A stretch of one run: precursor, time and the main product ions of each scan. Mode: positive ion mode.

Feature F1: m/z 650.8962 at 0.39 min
m/z 89.059 | 30 / 133.086 | 95 / 155.070 | 19 / 176.881 | 42 / 177.114 | 67 / 239.140 | 24 / 283.177 | 26 / 327.196 | 97 / 331.179 | 46 / 344.222 | 23 / 353.216 | 20 / 371.217 | 18 / 415.254 | 19 / 459.271 | 20 / 463.266 | 40 / 507.294 | 28 / 589.329 | 23 / 601.736 | 23 / 633.359 | 43 / 633.374 | 50 / 633.867 | 156 / 633.892 | 24 / 641.764 | 66 / 641.889 | 362 / 642.377 | 375 / 644.621 | 24 / 648.725 | 24 / 650.897 | 999.

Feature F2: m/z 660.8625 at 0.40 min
m/z 89.062 | 12 / 133.087 | 41 / 287.160 | 17 / 300.951 | 11 / 321.122 | 42 / 409.182 | 31 / 409.203 | 21 / 419.226 | 12 / 453.209 | 65 / 497.228 | 14 / 497.244 | 35 / 507.289 | 14 / 521.221 | 28 / 541.262 | 33 / 619.325 | 30 / 619.810 | 15 / 630.813 | 26 / 643.327 | 43 / 652.344 | 347 / 652.844 | 17 / 660.859 | 999.

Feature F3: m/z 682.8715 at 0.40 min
m/z 89.060 | 18 / 133.088 | 31 / 176.883 | 15 / 233.076 | 13 / 243.120 | 13 / 277.105 | 9 / 321.131 | 24 / 365.150 | 10 / 365.175 | 9 / 368.850 | 9 / 409.181 | 41 / 453.204 | 48 / 453.224 | 30 / 497.236 | 77 / 541.255 | 24 / 585.288 | 43 / 622.720 | 12 / 625.291 | 12 / 629.291 | 14 / 652.329 | 17 / 652.812 | 34 / 656.326 | 17 / 673.790 | 64 / 674.358 | 302 / 674.868 | 17 / 680.693 | 47 / 682.868 | 999.

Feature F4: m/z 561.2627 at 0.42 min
m/z 136.939 | 32 / 561.257 | 999.

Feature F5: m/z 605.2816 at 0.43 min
m/z 89.059 | 24 / 160.906 | 32 / 349.103 | 12 / 605.280 | 999.

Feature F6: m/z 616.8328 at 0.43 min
m/z 89.064 | 41 / 133.090 | 78 / 277.105 | 41 / 321.141 | 33 / 453.199 | 52 / 541.276 | 43 / 608.320 | 670 / 616.833 | 999.

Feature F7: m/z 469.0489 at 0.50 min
m/z 89.061 | 26 / 133.083 | 52 / 160.909 | 53 / 177.113 | 18 / 195.123 | 136 / 283.174 | 23 / 336.779 | 102 / 371.223 | 27 / 451.936 | 177 / 463.281 | 119 / 469.047 | 999.

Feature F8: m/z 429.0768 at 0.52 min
m/z 255.082 | 143 / 271.076 | 216 / 272.085 | 39 / 429.075 | 999.

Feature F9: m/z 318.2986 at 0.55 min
m/z 67.061 | 8 / 88.114 | 9 / 115.042 | 11 / 119.086 | 22 / 132.099 | 17 / 143.070 | 72 / 150.091 | 37 / 150.117 | 123 / 171.093 | 53 / 191.108 | 14 / 211.076 | 15 / 233.146 | 31 / 237.149 | 46 / 241.119 | 94 / 245.000 | 79 / 269.173 | 99 / 283.149 | 51 / 301.159 | 70 / 318.299 | 999.

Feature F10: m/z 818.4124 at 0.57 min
m/z 119.085 | 101 / 281.136 | 39 / 295.119 | 31 / 387.177 | 186 / 404.204 | 146 / 415.211 | 999 / 432.236 | 519 / 818.404 | 344.

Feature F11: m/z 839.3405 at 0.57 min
m/z 425.133 | 195 / 453.166 | 999 / 839.339 | 167.

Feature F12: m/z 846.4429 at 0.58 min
m/z 119.086 | 118 / 135.080 | 33 / 281.138 | 66 / 415.210 | 999 / 432.237 | 428 / 846.438 | 197.

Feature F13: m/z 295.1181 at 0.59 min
m/z 97.026 | 51 / 105.065 | 26 / 133.063 | 660 / 149.020 | 283 / 199.029 | 73 / 277.106 | 86 / 295.121 | 999.

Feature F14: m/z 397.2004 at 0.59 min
m/z 119.086 | 721 / 397.199 | 999.

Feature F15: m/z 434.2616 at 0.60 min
m/z 107.087 | 31 / 119.085 | 288 / 120.089 | 184 / 121.094 | 52 / 135.080 | 115 / 136.084 | 71 / 282.143 | 33 / 283.144 | 49 / 416.214 | 37 / 417.216 | 999.

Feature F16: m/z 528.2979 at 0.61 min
m/z 114.101 | 128 / 119.087 | 427 / 135.081 | 104 / 281.143 | 50 / 415.213 | 999 / 468.134 | 307 / 510.966 | 101 / 528.293 | 901.

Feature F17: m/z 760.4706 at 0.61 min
m/z 119.085 | 162 / 135.083 | 36 / 415.211 | 999 / 432.232 | 190 / 432.260 | 32 / 437.204 | 98 / 454.161 | 66 / 751.945 | 214 / 760.476 | 43.

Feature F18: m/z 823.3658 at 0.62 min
m/z 409.159 | 157 / 437.192 | 999 / 453.171 | 65 / 823.368 | 249.

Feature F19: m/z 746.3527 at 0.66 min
m/z 119.085 | 114 / 135.079 | 34 / 281.137 | 54 / 415.210 | 999 / 432.236 | 519 / 746.351 | 42.

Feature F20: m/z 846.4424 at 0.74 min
m/z 119.086 | 103 / 281.137 | 66 / 415.211 | 999 / 432.237 | 272 / 846.440 | 140.

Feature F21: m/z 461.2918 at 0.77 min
m/z 119.086 | 334 / 120.089 | 187 / 135.080 | 103 / 136.084 | 65 / 281.140 | 48 / 282.141 | 80 / 415.212 | 103 / 416.215 | 999.

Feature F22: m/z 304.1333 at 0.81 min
m/z 113.061 | 128 / 196.050 | 26 / 212.235 | 33 / 255.078 | 355 / 256.087 | 715 / 256.110 | 29 / 269.239 | 23 / 272.104 | 182 / 273.113 | 136 / 287.154 | 47 / 288.088 | 39 / 304.133 | 999.

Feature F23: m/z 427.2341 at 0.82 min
m/z 59.063 | 234 / 159.078 | 54 / 296.076 | 44 / 427.233 | 999.

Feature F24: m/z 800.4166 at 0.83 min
m/z 119.088 | 98 / 135.079 | 49 / 313.129 | 100 / 369.183 | 467 / 386.214 | 315 / 415.213 | 999 / 432.235 | 451 / 453.170 | 90 / 800.415 | 320.

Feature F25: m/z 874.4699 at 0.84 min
m/z 119.087 | 90 / 281.137 | 94 / 415.202 | 439 / 437.200 | 64 / 460.268 | 999 / 460.293 | 138 / 874.481 | 281.

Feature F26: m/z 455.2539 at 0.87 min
m/z 59.063 | 999 / 395.158 | 112.

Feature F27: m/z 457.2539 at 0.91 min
m/z 59.061 | 92 / 59.070 | 40 / 119.085 | 17 / 133.095 | 9 / 133.105 | 18 / 161.126 | 44 / 161.135 | 27 / 337.053 | 58 / 337.197 | 15 / 457.253 | 999.

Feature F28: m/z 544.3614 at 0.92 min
m/z 88.112 | 266 / 119.082 | 24 / 133.091 | 26 / 437.202 | 23 / 438.191 | 116 / 457.250 | 48 / 471.116 | 161 / 527.177 | 179 / 527.192 | 26 / 544.361 | 999.

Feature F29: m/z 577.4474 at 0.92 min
m/z 140.144 | 141 / 289.228 | 999.

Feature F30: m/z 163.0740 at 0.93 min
m/z 51.025 | 69 / 51.031 | 102 / 77.040 | 799 / 105.036 | 987 / 163.077 | 999.

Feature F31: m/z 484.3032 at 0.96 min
m/z 88.114 | 999 / 89.060 | 176 / 100.110 | 78 / 100.119 | 47 / 119.084 | 153 / 133.083 | 269 / 484.300 | 991.

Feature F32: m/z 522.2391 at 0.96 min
m/z 105.075 | 59 / 337.014 | 191 / 385.172 | 45 / 393.078 | 184 / 393.093 | 100 / 449.148 | 999 / 505.228 | 582 / 505.259 | 78 / 522.237 | 238.

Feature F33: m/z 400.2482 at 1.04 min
m/z 88.076 | 53 / 88.113 | 999 / 119.085 | 36 / 133.065 | 300 / 159.117 | 39 / 187.110 | 95 / 233.118 | 314 / 337.179 | 63 / 383.186 | 56 / 400.247 | 692.

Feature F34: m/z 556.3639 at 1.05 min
m/z 313.144 | 113 / 371.226 | 103 / 496.165 | 999 / 539.303 | 74 / 556.357 | 252 / 556.367 | 151.

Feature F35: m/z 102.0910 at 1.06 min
m/z 58.069 | 117 / 60.049 | 904 / 60.084 | 178 / 72.084 | 49 / 74.098 | 94 / 102.093 | 999.

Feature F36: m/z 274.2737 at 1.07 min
m/z 70.070 | 22 / 102.099 | 5 / 131.084 | 6 / 133.105 | 6 / 154.972 | 26 / 173.131 | 14 / 179.177 | 14 / 215.108 | 31 / 215.146 | 8 / 219.088 | 31 / 225.188 | 16 / 232.088 | 16 / 239.165 | 33 / 245.093 | 33 / 256.087 | 17 / 256.173 | 17 / 256.267 | 132 / 257.201 | 26 / 257.215 | 17 / 274.275 | 999.

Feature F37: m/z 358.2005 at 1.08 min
m/z 135.095 | 289 / 149.025 | 140 / 152.063 | 36 / 165.072 | 57 / 205.088 | 77 / 229.050 | 59 / 256.964 | 165 / 309.199 | 69 / 309.236 | 34 / 313.134 | 126 / 313.145 | 138 / 341.094 | 999 / 358.200 | 542.

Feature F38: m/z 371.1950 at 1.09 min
m/z 59.064 | 999 / 128.957 | 219 / 185.136 | 337 / 371.197 | 682.

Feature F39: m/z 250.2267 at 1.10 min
m/z 83.061 | 65 / 91.057 | 27 / 123.073 | 47 / 124.085 | 489 / 166.098 | 73 / 166.133 | 508 / 204.181 | 61 / 208.068 | 41 / 208.178 | 771 / 215.143 | 42 / 232.219 | 87 / 250.225 | 999.

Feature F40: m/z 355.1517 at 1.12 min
m/z 57.078 | 112 / 59.060 | 171 / 91.059 | 176 / 115.047 | 79 / 143.088 | 221 / 149.024 | 90 / 152.063 | 76 / 165.069 | 190 / 177.088 | 98 / 179.070 | 198 / 188.081 | 254 / 199.070 | 400 / 203.109 | 158 / 232.960 | 169 / 254.177 | 531 / 255.145 | 177 / 279.157 | 185 / 355.156 | 999.

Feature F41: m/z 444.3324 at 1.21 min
m/z 59.063 | 120 / 88.113 | 37 / 119.088 | 356 / 120.084 | 129 / 132.146 | 135 / 133.062 | 226 / 299.167 | 384 / 325.026 | 141 / 399.201 | 496 / 399.247 | 705 / 427.213 | 567 / 427.302 | 999.

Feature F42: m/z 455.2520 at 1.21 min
m/z 59.065 | 214 / 89.058 | 41 / 119.091 | 24 / 334.974 | 33 / 455.250 | 999.

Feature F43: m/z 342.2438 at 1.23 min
m/z 135.047 | 165 / 149.058 | 208 / 163.080 | 435 / 171.081 | 223 / 203.106 | 364 / 293.220 | 146 / 301.138 | 99 / 307.171 | 100 / 307.262 | 224 / 325.144 | 999 / 342.247 | 702.

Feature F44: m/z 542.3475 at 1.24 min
m/z 88.116 | 158 / 99.048 | 67 / 100.113 | 236 / 133.070 | 78 / 249.117 | 107 / 358.110 | 255 / 371.228 | 195 / 483.237 | 74 / 525.169 | 232 / 542.355 | 999.

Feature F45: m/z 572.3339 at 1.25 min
m/z 133.091 | 15 / 184.073 | 364 / 310.286 | 82 / 371.232 | 26 / 450.003 | 70 / 466.239 | 29 / 554.368 | 31 / 566.371 | 95 / 572.333 | 999.

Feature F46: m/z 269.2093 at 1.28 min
m/z 81.070 | 73 / 128.956 | 69 / 135.077 | 70 / 143.089 | 48 / 143.149 | 24 / 144.156 | 48 / 185.090 | 82 / 209.185 | 58 / 252.187 | 160 / 269.206 | 999.

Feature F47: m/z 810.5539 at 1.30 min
m/z 291.233 | 57 / 397.206 | 33 / 793.494 | 118 / 793.551 | 158 / 810.564 | 999.

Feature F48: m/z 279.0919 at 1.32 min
m/z 98.976 | 488 / 133.018 | 41 / 149.023 | 315 / 158.997 | 524 / 159.032 | 194 / 201.044 | 530 / 216.974 | 18 / 219.018 | 27 / 219.053 | 97 / 219.088 | 53 / 279.095 | 999.

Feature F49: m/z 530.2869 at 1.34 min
m/z 103.040 | 68 / 133.101 | 33 / 201.163 | 30 / 269.212 | 35 / 269.229 | 23 / 365.868 | 54 / 389.272 | 714 / 530.287 | 999.

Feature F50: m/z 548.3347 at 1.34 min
m/z 118.123 | 61 / 124.999 | 164 / 184.072 | 649 / 475.144 | 228 / 531.175 | 32 / 531.191 | 193 / 531.379 | 97 / 548.328 | 999.

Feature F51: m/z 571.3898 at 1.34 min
m/z 87.050 | 23 / 309.277 | 640 / 327.090 | 91 / 545.345 | 176 / 545.366 | 235 / 553.874 | 376 / 571.390 | 999.

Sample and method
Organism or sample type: Homo sapiens
This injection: dose: 1 uM; time: 7 days; material: white adipose tissue; method: positive ion mode
Project: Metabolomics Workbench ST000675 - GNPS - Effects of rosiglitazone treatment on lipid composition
